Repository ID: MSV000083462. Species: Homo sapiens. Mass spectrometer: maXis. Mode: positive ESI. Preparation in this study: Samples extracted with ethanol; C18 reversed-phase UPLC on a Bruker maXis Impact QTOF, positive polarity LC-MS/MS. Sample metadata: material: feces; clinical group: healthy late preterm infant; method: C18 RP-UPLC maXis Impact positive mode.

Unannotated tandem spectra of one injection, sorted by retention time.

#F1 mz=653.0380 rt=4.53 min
133.0809=100%;89.0572=63%;177.1049=47%;102.0644=28%;
124.0763=28%;146.0889=15%;144.0714=15%;155.0941=14%;
87.0416=11%;80.0527=11%;221.1309=10%;337.0922=10%;
166.0834=9%;73.0267=8%;131.0647=6%;175.0891=5%;
199.1185=5%;134.0846=5%

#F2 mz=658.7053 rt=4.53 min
133.0807=100%;89.0571=62%;177.1050=51%;124.0758=25%;
144.0715=23%;102.0645=20%;166.0844=18%;221.1298=15%;
146.0876=14%;188.0956=11%;87.0421=11%;155.0936=10%;
73.0277=7%;80.0531=7%;210.1078=7%;175.0898=6%;
134.0845=6%;131.0649=6%

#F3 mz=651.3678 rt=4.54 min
133.0810=100%;89.0571=56%;177.1053=36%;102.0645=29%;
124.0764=26%;146.0879=13%;80.0527=12%;155.0932=12%;
337.0902=11%;87.0423=10%;73.0273=9%;221.1307=9%;
144.0716=8%;166.0841=6%;134.0832=5%;111.0688=5%;
131.0645=4%;117.0869=4%

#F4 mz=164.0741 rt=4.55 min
105.0324=100%;95.0473=27%;77.0380=21%;106.0360=6%;
96.0507=1%;78.0406=1%

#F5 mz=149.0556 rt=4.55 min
105.0327=100%;77.0374=20%;95.0465=19%;149.0561=15%;
106.0339=7%

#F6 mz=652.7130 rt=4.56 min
133.0827=100%;89.0579=58%;337.0957=48%;177.1072=31%;
124.0777=27%;102.0652=26%;155.0959=15%;80.0535=14%;
146.0908=13%;73.0284=10%;87.0417=10%;221.1326=9%;
144.0710=9%;338.0986=8%;134.0864=7%;204.0793=6%;
166.0872=6%;131.0652=5%

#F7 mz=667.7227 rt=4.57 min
133.0824=100%;89.0583=55%;177.1072=36%;124.0778=32%;
102.0654=28%;80.0538=12%;144.0729=12%;221.1322=11%;
146.0893=11%;155.0956=11%;87.0428=10%;73.0283=8%;
166.0866=8%;131.0665=7%;134.0854=6%;117.0878=5%;
204.0815=5%;175.0935=5%

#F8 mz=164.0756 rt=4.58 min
105.0333=100%;95.0480=31%;77.0385=19%;106.0372=7%;
96.0509=2%;78.0416=1%

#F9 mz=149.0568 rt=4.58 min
105.0333=100%;95.0477=29%;77.0386=18%;149.0567=15%;
106.0365=8%;96.0473=3%

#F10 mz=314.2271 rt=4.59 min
149.0568=100%;85.0277=52%;105.0322=37%;227.1137=15%;
314.2284=14%;255.1082=12%;209.0549=8%;150.0611=8%;
144.0985=7%;255.1535=7%;199.1189=3%;106.0354=3%;
269.1252=3%;287.1303=3%;153.1254=2%;107.0843=2%;
212.0892=2%;253.1319=2%

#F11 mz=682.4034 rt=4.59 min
133.0833=100%;89.0589=75%;177.1089=46%;124.0787=35%;
365.1280=27%;102.0662=25%;337.1006=19%;146.0914=18%;
87.0441=18%;80.0544=16%;261.1046=15%;155.0971=12%;
166.0882=12%;144.0742=11%;221.1333=11%;131.0674=9%;
168.1029=9%;445.2238=9%

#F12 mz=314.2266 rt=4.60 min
149.0568=100%;85.0275=39%;105.0319=39%;150.0601=12%;
314.2257=11%;209.0553=9%;227.1125=9%;255.1536=8%;
255.1082=7%;144.0980=5%;106.0351=5%;153.1254=4%;
199.1182=3%;157.0472=3%;95.0472=2%;95.0839=2%;
86.0317=2%;269.1208=2%

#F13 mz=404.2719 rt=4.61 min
209.1283=100%;333.2159=77%;402.2774=77%;155.1400=25%;
211.1429=22%;95.0841=19%;351.2271=18%;163.1466=18%;
227.1392=18%;334.2203=18%;223.1439=17%;109.0628=17%;
93.0686=17%;121.0632=15%;315.2045=15%;149.0945=15%;
125.0935=14%;137.1300=14%

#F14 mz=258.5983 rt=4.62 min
105.0320=100%;215.0180=96%;197.0084=73%;178.9980=44%;
163.0724=37%;160.9884=18%;216.0227=10%;106.0356=9%;
198.0124=8%;233.0293=6%;191.0563=6%;112.9895=4%;
164.0758=4%;130.9987=3%;95.0482=3%;189.0385=3%;
133.0147=3%;180.0023=3%

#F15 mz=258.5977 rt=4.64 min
215.0181=100%;105.0321=96%;197.0081=69%;178.9981=37%;
163.0722=30%;160.9878=14%;216.0215=9%;106.0353=8%;
233.0286=6%;198.0106=5%;164.0761=5%;95.0485=5%;
191.0554=5%;130.9997=4%;112.9891=3%;209.0632=3%;
180.0008=3%;173.0445=3%

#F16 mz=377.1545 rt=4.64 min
258.0960=100%;215.0183=66%;295.0798=53%;197.0081=40%;
313.0894=25%;105.0315=24%;197.0797=24%;178.9982=22%;
206.0844=14%;160.9880=12%;209.0645=12%;191.0550=11%;
277.0683=10%;145.0670=10%;296.0830=9%;259.0984=5%;
255.0487=5%;216.0214=5%

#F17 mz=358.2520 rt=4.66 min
137.1300=100%;358.2520=92%;95.0846=81%;155.1401=56%;
81.0695=38%;144.0993=16%;85.0278=11%;299.1790=9%;
138.1336=9%;96.0876=7%;156.1433=6%;145.0468=5%;
163.0724=4%;105.0319=4%;67.0550=4%;82.0728=3%;
83.0852=2%;79.0551=2%

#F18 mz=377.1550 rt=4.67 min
258.0970=100%;215.0184=74%;295.0795=40%;197.0078=39%;
105.0314=37%;313.0912=31%;197.0799=22%;149.0559=20%;
191.0570=20%;178.9965=18%;209.0641=15%;163.0707=14%;
160.9877=13%;277.0693=13%;206.0850=9%;85.0277=7%;
133.0984=7%;255.0467=6%

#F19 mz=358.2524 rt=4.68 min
137.1302=100%;95.0845=95%;358.2522=81%;155.1404=53%;
81.0695=43%;144.0991=17%;85.0282=15%;138.1341=8%;
299.1794=7%;96.0878=6%;145.0471=6%;163.0721=6%;
105.0321=5%;156.1436=5%;67.0554=5%;83.0851=3%;
69.0712=2%;93.0701=2%

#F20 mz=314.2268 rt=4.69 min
85.0279=100%;149.0573=96%;105.0322=40%;314.2271=29%;
144.0992=16%;255.1534=14%;150.0607=10%;135.1147=8%;
95.0853=7%;81.0703=6%;109.0992=6%;153.1245=5%;
147.1143=5%;93.0683=5%;105.0678=5%;151.1091=4%;
86.0303=4%;133.0992=4%

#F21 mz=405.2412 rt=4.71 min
125.0940=100%;245.1341=63%;189.1086=62%;227.1233=58%;
97.1004=57%;387.2314=52%;217.1399=50%;171.0993=47%;
153.0883=23%;107.0837=20%;369.2217=17%;83.0847=17%;
143.1045=17%;109.0985=7%;388.2319=7%;81.0703=7%;
79.0540=7%;135.0763=7%

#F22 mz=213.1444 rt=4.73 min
105.0323=100%;149.0571=47%;95.0482=14%;95.0842=9%;
150.0600=9%;106.0353=8%;79.0526=7%;93.0686=7%;
77.0392=6%;81.0714=5%;91.0532=5%;131.0826=4%;
107.0825=4%;67.0565=4%;97.0619=3%;96.0530=3%;
105.0673=3%

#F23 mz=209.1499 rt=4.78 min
105.0325=100%;149.0573=54%;77.0390=10%;95.0478=8%;
169.0757=8%;193.0714=4%;107.0846=3%;150.0621=3%

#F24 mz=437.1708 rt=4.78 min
435.1556=100%;235.1284=12%;437.1672=10%;377.1511=9%;
435.2636=9%;435.2292=5%;175.1087=5%;317.1313=4%;
236.1317=2%;378.1555=2%;131.0826=2%;133.0985=2%;
347.1071=2%;157.0991=1%;176.1109=1%;435.0466=1%;
434.2514=1%

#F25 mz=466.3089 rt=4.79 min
412.2781=100%;337.2471=74%;319.2368=33%;413.2812=28%;
227.1388=27%;209.1288=21%;213.1598=21%;338.2505=21%;
158.0785=20%;199.1445=16%;227.1760=12%;211.1440=11%;
159.1143=10%;320.2397=9%;430.2885=9%;225.1597=8%;
295.2369=7%;241.1907=7%

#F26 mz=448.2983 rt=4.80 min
337.2475=100%;412.2774=99%;319.2350=57%;227.1381=44%;
213.1593=38%;209.1294=35%;158.0782=34%;413.2830=31%;
199.1452=30%;159.1130=20%;338.2519=19%;147.1149=18%;
227.1762=18%;211.1446=18%;157.0983=17%;145.0983=15%;
133.0993=15%;229.1527=14%

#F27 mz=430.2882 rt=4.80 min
149.0578=100%;337.2461=98%;412.2771=92%;235.1286=66%;
227.1328=47%;175.1086=45%;199.1441=44%;319.2367=44%;
209.1283=43%;430.2854=41%;245.1335=41%;213.1602=39%;
158.0784=37%;107.0835=34%;125.0944=34%;413.2824=30%;
189.1089=27%;133.0994=24%

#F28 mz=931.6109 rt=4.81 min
412.2777=100%;430.2880=71%;466.3090=33%;448.2985=28%;
413.2813=28%;431.2916=21%;337.2471=17%;467.3116=10%;
449.3014=9%;338.2505=5%;414.2839=4%;432.2949=3%;
319.2379=3%;475.1620=2%;468.3150=2%;931.6098=1%;
471.1820=1%;450.3046=1%

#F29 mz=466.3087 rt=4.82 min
412.2782=100%;337.2471=75%;319.2369=36%;227.1392=29%;
413.2809=29%;209.1290=24%;213.1604=22%;158.0787=22%;
338.2507=21%;199.1448=19%;159.1142=12%;227.1753=12%;
211.1441=12%;320.2393=11%;241.1905=8%;430.2884=8%;
185.1294=8%;225.1595=8%

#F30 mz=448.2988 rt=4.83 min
245.1339=100%;227.1250=74%;412.2789=42%;125.0939=42%;
189.1104=35%;337.2469=34%;171.0990=24%;319.2376=20%;
199.1453=17%;209.1280=17%;213.1608=17%;97.1001=16%;
397.2167=14%;158.0779=14%;415.2274=12%;338.2492=12%;
233.0759=11%;145.1001=11%

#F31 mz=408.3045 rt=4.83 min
337.2465=100%;354.2741=93%;227.1390=40%;319.2359=38%;
213.1595=36%;209.1279=34%;199.1447=31%;355.2757=26%;
338.2507=24%;185.1287=21%;159.1148=18%;161.1288=17%;
100.0748=17%;157.0987=16%;229.1556=15%;227.1729=14%;
145.0991=14%;147.1142=13%

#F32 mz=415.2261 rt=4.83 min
125.0938=100%;97.1003=56%;189.1088=44%;415.2264=40%;
227.1238=38%;171.1002=36%;83.0851=25%;107.0844=23%;
135.0784=17%;153.0868=16%;149.0575=16%;133.0998=16%;
199.1454=14%;126.0977=12%;159.1136=12%;209.1251=11%;
81.0702=10%;157.1003=10%

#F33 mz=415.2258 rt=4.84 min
125.0942=100%;97.1001=53%;227.1241=44%;189.1093=35%;
415.2256=34%;83.0861=21%;171.0983=18%;107.0845=18%;
135.0783=14%;149.0576=14%;175.1105=14%;133.0986=13%;
261.1037=12%;109.1006=12%;119.0841=12%;157.0961=11%;
153.0858=11%;165.1244=10%

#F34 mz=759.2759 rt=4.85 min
759.2762=100%;583.2463=25%;297.1180=20%;741.2660=17%;
584.2493=11%;473.1470=10%;742.2705=8%;523.2271=6%;
625.2574=5%;298.1217=4%;474.1497=3%;723.2598=2%;
585.2537=2%;524.2311=2%;565.2358=2%;455.1363=2%;
626.2593=2%;299.1331=2%

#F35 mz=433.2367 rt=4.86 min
227.1241=100%;245.1338=79%;125.0943=62%;189.1086=50%;
171.0995=34%;97.1003=31%;246.1401=20%;397.2170=19%;
415.2271=18%;228.1284=13%;107.0846=11%;299.1339=10%;
175.1092=10%;431.2352=9%;135.0781=8%;153.0904=8%;
133.0982=8%;190.1127=8%

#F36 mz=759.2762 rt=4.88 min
759.2756=100%;741.2655=21%;297.1187=20%;583.2446=17%;
473.1471=11%;742.2667=9%;523.2249=7%;584.2458=6%;
625.2547=6%;298.1237=5%;474.1459=4%;455.2194=4%;
471.1831=3%;299.1315=3%;227.1190=3%;524.2285=3%;
279.1083=2%;626.2626=2%

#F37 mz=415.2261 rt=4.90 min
125.0938=100%;189.1085=47%;97.1003=47%;227.1230=46%;
107.0847=29%;171.0996=23%;83.0846=20%;415.2243=19%;
135.0782=10%;153.0869=10%;81.0706=9%;133.0984=8%;
79.0537=8%;126.0964=8%;235.1307=8%;175.1097=7%;
397.2165=7%;131.0831=6%

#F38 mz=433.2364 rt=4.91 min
227.1238=100%;245.1341=54%;125.0941=53%;189.1089=41%;
171.0988=27%;97.1003=26%;415.2258=21%;397.2162=14%;
228.1270=13%;153.0882=11%;107.0843=9%;83.0853=9%;
190.1130=6%;143.1042=5%;246.1391=5%;126.0970=5%;
135.0775=4%;416.2320=4%

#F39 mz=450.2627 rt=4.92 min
227.1241=100%;125.0938=48%;395.2880=45%;245.1337=44%;
189.1088=31%;415.2258=24%;171.0994=21%;145.0980=21%;
268.1769=15%;97.1001=15%;107.0846=15%;109.1007=14%;
228.1293=14%;447.2613=13%;397.2162=12%;447.2292=11%;
173.1316=10%;241.1560=10%

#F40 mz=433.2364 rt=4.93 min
227.1244=100%;125.0943=57%;245.1351=48%;189.1092=43%;
171.0991=27%;97.1005=18%;415.2246=16%;107.0846=12%;
397.2165=12%;228.1271=11%;153.0891=11%;83.0856=11%;
175.1087=10%;246.1382=8%;135.0789=7%;126.0974=6%;
95.0842=5%;133.0987=5%

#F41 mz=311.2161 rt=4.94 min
149.0573=100%;105.0329=43%;293.2075=22%;125.0935=13%;
135.1160=13%;193.1178=13%;97.1004=12%;163.1100=12%;
107.0839=12%;121.0998=11%;95.0838=11%;137.0943=11%;
81.0693=10%;119.0837=10%;95.0488=10%;149.0929=10%;
147.1152=10%;93.0701=9%

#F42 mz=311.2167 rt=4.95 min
149.0571=100%;105.0320=42%;293.2050=18%;95.0858=18%;
151.1106=17%;79.0547=15%;133.0994=13%;105.0681=12%;
275.1968=12%;121.0990=12%;107.0841=11%;93.0676=11%;
109.0991=10%;139.1083=9%;161.0935=8%;95.0471=8%;
163.1094=8%;81.0698=8%

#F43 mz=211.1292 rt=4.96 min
105.0327=100%;149.0568=36%;95.0491=11%;77.0389=8%;
105.0695=6%;106.0345=5%;81.0338=3%;150.0611=3%;
91.0509=2%;123.0795=2%;81.0710=2%;93.0707=2%;
83.0498=2%;95.0855=2%;133.0971=2%

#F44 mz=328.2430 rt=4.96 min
85.0281=100%;149.0581=51%;328.2427=40%;157.1201=39%;
293.2064=39%;139.1098=29%;109.0995=26%;193.1185=21%;
211.1289=17%;144.0998=16%;151.1094=16%;105.0327=16%;
269.1694=16%;93.0689=15%;107.0839=15%;173.1134=14%;
155.1037=14%;119.0850=12%

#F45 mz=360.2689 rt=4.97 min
85.0282=100%;360.2699=73%;163.0724=56%;105.0324=49%;
144.0984=21%;145.0478=19%;283.1871=10%;95.0854=9%;
163.1435=8%;133.0996=6%;103.0392=6%;93.0701=5%;
106.0338=5%;125.0960=5%;164.0779=5%;145.1006=5%;
149.0585=4%;181.1538=4%

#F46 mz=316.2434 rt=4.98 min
85.0281=100%;316.2434=32%;149.0572=28%;144.0999=14%;
257.1707=14%;105.0328=10%;155.1409=7%;86.0320=4%;
150.0608=3%;95.0848=3%;258.1734=3%;129.0766=2%;
173.1504=1%;85.1010=1%;137.1308=1%;84.0798=1%

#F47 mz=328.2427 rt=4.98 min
149.0577=100%;85.0280=77%;293.2076=46%;211.1303=34%;
193.1194=32%;328.2460=30%;151.1090=25%;157.1183=23%;
109.0995=23%;125.0933=22%;105.0337=19%;139.1093=19%;
269.1695=19%;144.1002=17%;173.1131=17%;175.1095=17%;
97.0998=17%;107.0848=17%

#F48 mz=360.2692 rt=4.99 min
85.0281=100%;360.2692=91%;163.0730=61%;105.0325=54%;
144.0998=24%;283.1846=17%;145.0484=12%;181.1572=12%;
125.0937=11%;163.1464=9%;155.1039=8%;111.0779=8%;
97.1014=7%;193.1198=7%;247.0776=7%;167.1040=7%;
164.0738=6%;161.0952=6%

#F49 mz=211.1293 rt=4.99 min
105.0327=100%;149.0576=54%;95.0482=14%;105.0682=8%;
91.0527=7%;81.0331=6%;77.0382=6%;81.0694=6%;
106.0343=5%;150.0594=5%;83.0496=5%;95.0843=4%;
107.0843=4%;151.1063=3%;79.0563=3%;133.0969=3%;
109.0640=3%;119.0829=2%

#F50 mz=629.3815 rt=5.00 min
381.3094=100%;399.3202=32%;382.3122=29%;141.0159=13%;
400.3239=11%;575.3522=10%;363.2996=10%;417.3314=10%;
557.3380=9%;255.2087=5%;253.1900=5%;397.3050=4%;
383.3148=4%;325.2492=4%;379.2953=4%;109.0986=4%;
576.3546=4%;145.0985=4%

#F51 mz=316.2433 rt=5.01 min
85.0282=100%;149.0573=29%;316.2438=26%;144.0999=12%;
105.0326=11%;257.1707=11%;155.1406=6%;86.0318=4%;
150.0614=4%;95.0847=2%;258.1728=2%;173.1515=1%;
85.1000=1%;60.0836=1%;81.0699=1%

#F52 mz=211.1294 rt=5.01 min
105.0330=100%;149.0574=50%;95.0479=16%;77.0382=10%;
106.0353=6%;81.0699=5%;81.0336=5%;105.0686=5%;
83.0490=4%;95.0862=3%;107.0866=3%;119.0838=3%;
83.0860=3%;129.0644=3%;150.0599=3%;93.0670=3%;
91.0529=2%;175.1127=2%

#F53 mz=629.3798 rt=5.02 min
381.3092=100%;382.3141=37%;399.3207=35%;141.0159=16%;
400.3203=16%;397.3073=11%;363.2983=10%;417.3299=10%;
255.2080=9%;557.3369=8%;253.1896=8%;575.3517=8%;
256.2112=8%;159.1162=6%;159.0269=6%;328.2346=5%;
147.1156=5%;345.1376=5%

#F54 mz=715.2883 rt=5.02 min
583.2469=100%;584.2495=37%;297.1201=26%;715.2881=10%;
585.2542=9%;713.2930=5%;299.1318=3%;298.1199=3%;
653.2696=2%;586.2598=2%;177.0519=2%;385.1630=2%;
403.2064=2%;316.2453=1%;387.1958=1%;584.1554=1%;
697.2708=1%;583.1059=1%

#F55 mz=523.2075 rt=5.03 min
523.2079=100%;463.1877=85%;521.3347=35%;403.1668=33%;
201.1244=27%;464.1892=21%;117.0695=18%;343.1466=17%;
143.0839=13%;283.1246=11%;520.3074=9%;404.1711=9%;
159.1146=6%;183.1133=6%;261.1026=6%;465.1914=6%;
223.1059=6%;125.0951=5%

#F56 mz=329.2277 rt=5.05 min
149.0573=100%;105.0332=30%;293.2075=15%;109.0997=14%;
157.1206=12%;139.1097=12%;151.1102=11%;107.0847=8%;
95.0853=7%;173.1143=7%;155.1037=6%;137.0932=6%;
121.1017=6%;165.1263=6%;275.1931=6%;147.1160=6%;
119.0838=5%;125.0939=5%

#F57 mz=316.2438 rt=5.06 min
149.0576=100%;105.0326=42%;85.0286=15%;150.0616=9%;
316.2428=4%;106.0363=3%;95.0856=2%;257.1681=1%;
95.0483=1%;144.0997=1%;151.0647=1%;93.0708=1%

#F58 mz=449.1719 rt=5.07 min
449.1715=100%;333.0900=24%;245.1365=8%;259.1501=7%;
227.1225=6%;447.2282=6%;241.1390=6%;446.2377=5%;
447.2773=5%;125.0935=4%;189.1088=4%;429.2926=4%;
139.1110=3%;203.1249=3%;233.0746=3%;411.2336=3%;
334.0938=3%;429.2516=3%

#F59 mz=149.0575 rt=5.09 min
105.0333=100%;95.0492=36%;77.0386=20%;149.0579=14%;
106.0386=5%;96.0512=3%

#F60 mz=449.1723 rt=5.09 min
449.1719=100%;333.0893=23%;429.2921=18%;447.2663=10%;
447.2340=8%;203.1255=8%;259.1503=7%;241.1409=6%;
145.0984=6%;227.1229=6%;227.1739=5%;139.1092=5%;
430.2952=5%;255.2045=5%;121.0994=5%;245.1361=5%;
229.0693=5%;271.2043=5%

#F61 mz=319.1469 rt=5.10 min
319.1474=100%;197.1116=14%;149.0546=11%;85.0291=10%;
105.0334=7%;150.0600=7%;106.0361=6%;131.0813=5%;
197.0090=5%;151.0627=5%;215.0209=4%;117.0687=4%;
97.0627=4%;95.0471=4%;137.1314=3%

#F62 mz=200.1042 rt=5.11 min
109.0509=100%;200.1038=29%;106.0634=15%;108.0434=12%;
107.0724=11%;185.0819=6%;110.0549=5%;80.0508=4%;
81.0568=2%;167.0723=2%;157.0853=2%;81.0334=2%;
184.0717=2%;109.0241=2%;91.0510=2%;155.0817=2%

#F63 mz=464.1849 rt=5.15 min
149.0575=100%;149.0212=30%;105.0334=12%;193.0824=9%;
150.0607=8%;89.0589=5%;461.3129=3%;233.0751=3%;
461.2480=2%;150.0237=2%;193.0457=2%;381.0912=2%;
241.1377=2%;159.1163=2%;109.0999=2%;462.2687=2%;
462.3146=2%;148.9910=2%

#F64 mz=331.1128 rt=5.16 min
149.0575=100%;165.0521=92%;121.0269=84%;105.0325=30%;
150.0609=10%;166.0560=9%;122.0303=5%;95.0857=2%;
106.0370=2%;135.0768=2%;109.1001=2%;81.0687=1%;
119.0841=1%;93.0703=1%;107.0853=1%;135.1156=1%;
279.1893=1%;133.0983=1%

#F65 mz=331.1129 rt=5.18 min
149.0577=100%;165.0527=69%;121.0270=62%;105.0327=28%;
150.0613=9%;166.0553=6%;122.0306=5%;95.0855=3%;
85.0289=3%;106.0358=3%;137.0918=2%;109.1006=2%;
81.0704=2%;93.0704=1%;121.0999=1%;135.0783=1%;
133.0990=1%;279.1905=1%

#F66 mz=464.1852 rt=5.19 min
149.0570=100%;149.0211=29%;105.0331=14%;150.0597=10%;
461.2485=8%;462.2568=6%;193.0852=5%;461.2073=5%;
337.2460=5%;157.0985=5%;147.1138=4%;121.0248=4%;
93.0672=4%;121.1004=4%;412.2826=4%;161.1316=4%;
227.1271=4%;95.0860=3%

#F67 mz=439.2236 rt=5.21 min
439.2239=100%;436.2690=37%;437.2712=17%;149.0574=11%;
133.1016=10%;109.1003=8%;119.0859=8%;233.0740=7%;
245.0741=6%;245.1335=6%;197.0087=5%;173.1295=5%;
135.1171=5%;121.0982=5%;161.0966=5%;137.0943=4%;
151.1105=4%;91.0546=4%

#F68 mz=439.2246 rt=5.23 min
439.2256=100%;436.2721=41%;437.2638=20%;149.0570=16%;
209.1163=8%;163.0739=7%;135.1146=7%;91.0535=6%;
107.0839=5%;161.1267=5%;249.1400=5%;187.1450=5%;
109.1015=5%;233.0734=5%;151.1086=4%;229.0765=4%;
95.0840=4%;124.0405=4%

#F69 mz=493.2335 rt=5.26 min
493.2344=100%;249.1055=54%;491.2595=21%;491.2877=19%;
305.1324=18%;250.1071=8%;123.0791=8%;163.1088=7%;
105.0346=7%;167.0683=7%;267.1178=7%;149.0942=7%;
283.2361=6%;135.0800=6%;149.0574=6%;121.0978=6%;
211.0914=6%;109.1002=6%

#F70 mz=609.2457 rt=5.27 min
609.2451=100%;549.2238=61%;227.1389=29%;489.2029=26%;
550.2266=19%;429.1855=15%;369.1587=11%;607.3468=10%;
143.0827=10%;490.2081=8%;309.1417=8%;143.1044=6%;
228.1417=6%;551.2263=5%;430.1846=5%;249.1235=4%;
606.3870=4%;144.0919=4%

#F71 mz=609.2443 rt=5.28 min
609.2440=100%;549.2236=60%;489.2036=25%;227.1392=22%;
550.2264=17%;381.3104=13%;429.1819=10%;369.1600=9%;
143.0830=8%;399.3220=7%;490.2079=7%;607.3362=6%;
169.0978=6%;309.1438=6%;607.3913=6%;228.1433=5%;
337.1017=5%;387.1632=3%

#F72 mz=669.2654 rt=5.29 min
669.2658=100%;609.2446=65%;337.1007=34%;353.0944=32%;
549.2250=31%;610.2482=22%;227.1392=15%;489.2037=13%;
353.1876=11%;337.1940=10%;550.2283=10%;354.0983=10%;
338.1060=9%;429.1831=8%;369.1583=7%;287.1610=7%;
583.2545=7%;667.3577=6%

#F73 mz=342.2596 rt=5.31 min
85.0282=100%;342.2597=44%;105.0323=23%;163.0733=19%;
144.0997=18%;283.1857=13%;163.1467=8%;181.1556=6%;
86.0326=5%;107.0835=5%;121.0996=4%;93.0689=4%;
95.0840=3%;97.0639=3%;83.0856=3%;111.0803=2%;
157.0471=2%;97.1021=2%

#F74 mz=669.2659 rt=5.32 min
669.2662=100%;609.2452=53%;549.2245=27%;227.1397=25%;
610.2471=19%;489.2030=11%;429.1830=10%;550.2251=9%;
169.0975=8%;369.1639=6%;337.1028=6%;409.1595=6%;
287.1613=5%;667.3588=4%;228.1418=4%;490.2056=4%;
209.1312=4%;583.2455=4%
